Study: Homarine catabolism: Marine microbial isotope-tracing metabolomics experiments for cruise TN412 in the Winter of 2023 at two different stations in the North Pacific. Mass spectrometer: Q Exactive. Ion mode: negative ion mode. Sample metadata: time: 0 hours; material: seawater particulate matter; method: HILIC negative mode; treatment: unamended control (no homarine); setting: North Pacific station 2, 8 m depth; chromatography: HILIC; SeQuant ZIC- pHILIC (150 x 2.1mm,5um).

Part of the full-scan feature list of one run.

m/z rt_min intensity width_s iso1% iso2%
72.008 16.45 4.7e4 23 - -
93.045 16.46 5.1e4 9 - -
131.035 16.48 3.7e5 16 10 -
61.027 16.48 6.9e4 20 - -
151.039 16.48 4.6e4 78 - -
158.035 16.49 5.4e4 66 - -
149.054 16.49 4.2e4 12 - -
166.952 16.49 4.2e4 49 - -
133.984 16.51 2.0e5 353 - -
113.035 16.51 9.4e4 9 - -
94.040 16.51 5.3e4 21 - -
196.062 16.51 5.2e4 69 - -
132.019 16.51 4.2e4 6 - -
263.912 16.54 3.9e4 17 - -
88.003 16.54 3.8e4 9 - -
194.905 16.56 1.0e5 59 - -
264.413 16.57 5.2e4 12 - -
210.908 16.59 3.8e4 14 - -
61.001 16.63 2.2e5 8 - -
61.017 16.68 3.7e5 15 - -
174.078 16.68 4.8e4 9 - -
66.008 16.70 3.3e5 5 - -
76.987 16.70 1.6e5 4 - -
61.036 16.74 6.5e4 25 - -
124.051 16.76 1.5e5 13 - -
169.051 16.76 4.7e4 9 - -
214.082 16.77 1.1e5 18 - -
135.067 16.77 4.4e4 15 - -
117.020 16.80 4.7e4 9 - -
158.072 16.80 4.3e4 13 - -
326.876 16.80 3.9e4 13 - -
204.089 16.83 3.9e4 15 - -
61.017 16.88 2.6e5 7 - -
272.924 16.91 4.0e4 40 - -
211.912 16.93 5.2e4 18 - -
124.050 16.97 1.0e5 6 - -
61.027 17.00 7.9e4 26 - -
134.894 17.04 4.9e4 59 - -
78.918 17.04 3.8e4 72 - -
211.912 17.07 3.9e4 11 - -
76.987 17.11 2.9e5 3 - -
155.035 17.11 4.1e4 21 - -
102.055 17.11 3.8e4 33 - -
61.036 17.13 6.7e4 46 - -
61.027 17.13 6.2e4 27 - -
101.034 17.13 4.0e4 25 - -
112.039 17.14 4.7e4 10 - -
237.124 17.16 3.9e4 12 - -
123.030 17.16 3.9e4 8 - -
130.040 17.18 3.7e5 33 - -
99.925 17.18 6.3e4 18 - -
200.094 17.18 6.0e4 42 - -
118.926 17.18 5.8e4 17 - -
117.019 17.18 5.6e4 7 - -
107.037 17.18 4.8e4 19 - -
200.057 17.18 4.4e4 27 - -
114.933 17.19 8.2e4 33 - -
95.060 17.19 4.3e4 13 - -
117.928 17.21 1.6e5 56 - -
174.078 17.22 6.2e4 35 - -
126.030 17.22 5.1e4 15 - -
94.040 17.22 4.9e4 20 - -
116.024 17.24 1.3e5 9 - -
132.019 17.27 4.5e4 23 - -
271.901 17.28 4.0e4 5 - -
327.874 17.30 4.0e4 7 - -
61.017 17.32 2.9e5 3 - -
61.001 17.32 2.8e5 5 - -
72.008 17.32 5.4e4 19 - -
154.061 17.32 4.4e4 24 - -
110.035 17.33 2.7e5 21 - -
69.008 17.33 1.6e5 10 - -
152.046 17.33 1.0e5 22 - -
139.050 17.33 9.7e4 7 - -
135.030 17.33 7.8e4 8 - -
151.062 17.33 7.8e4 7 - -
158.072 17.33 6.8e4 20 - -
272.924 17.33 5.2e4 26 - -
84.044 17.33 4.1e4 20 - -
117.020 17.35 6.6e4 7 - -
94.992 17.35 5.4e4 41 - -
98.966 17.35 5.2e4 111 - -
61.010 17.35 4.7e4 6 - -
166.952 17.36 5.5e4 21 - -
115.029 17.38 6.4e4 33 - -
76.003 17.38 5.0e4 22 - -
95.060 17.38 4.8e4 13 - -
93.045 17.38 4.6e4 7 - -
255.100 17.38 4.5e4 18 - -
176.057 17.38 4.4e4 29 - -
147.056 17.38 4.0e4 5 - -
198.956 17.38 3.8e4 49 - -
148.062 17.39 3.9e4 24 - -
71.013 17.39 3.8e4 20 - -
72.992 17.41 5.1e4 19 - -
264.412 17.41 4.0e4 12 - -
61.001 17.42 3.9e5 34 - -
61.017 17.45 2.1e5 6 - -
165.019 17.45 1.2e5 13 - -
61.004 17.45 7.7e4 9 - -
